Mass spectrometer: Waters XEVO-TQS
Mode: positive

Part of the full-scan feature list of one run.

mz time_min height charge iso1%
363.242 0.37 7.6e6 - -
363.050 0.53 7.8e6 - -
571.283 0.53 7.8e6 - -
430.137 0.58 8.8e6 - -
571.475 0.58 7.6e6 - -
571.219 0.58 7.4e6 - -
686.435 0.69 7.5e6 - -
408.053 0.69 6.9e6 - -
686.883 0.74 8.3e6 - -
536.269 0.74 8.1e6 - -
759.787 0.79 9.5e6 - -
402.676 0.79 8.8e6 - -
687.139 0.79 7.9e6 - -
430.521 0.79 7.7e6 - -
389.425 0.79 7.7e6 - -
334.884 0.84 9.6e6 - -
335.140 0.84 8.0e6 - -
612.185 0.90 8.5e6 - -
612.121 1.00 8.6e6 - -
408.181 1.00 7.9e6 - -
430.393 1.05 9.2e6 - -
759.595 1.05 8.9e6 - -
408.117 1.05 7.6e6 - -
759.403 1.11 8.7e6 - -
535.693 1.11 8.5e6 - -
535.565 1.11 7.1e6 - -
759.723 1.21 8.5e6 - -
363.307 1.21 8.3e6 - -
686.691 1.21 7.8e6 - -
536.077 1.27 7.4e6 - -
388.848 1.32 8.4e6 - -
535.757 1.32 8.0e6 - -
571.347 1.32 7.7e6 - -
570.963 1.37 9.1e6 - -
535.629 1.37 8.0e6 - -
430.073 1.42 9.4e6 - -
759.851 1.42 9.3e6 - -
430.137 1.42 8.9e6 - -
460.736 1.42 8.1e6 - -
686.499 1.42 7.3e6 - -
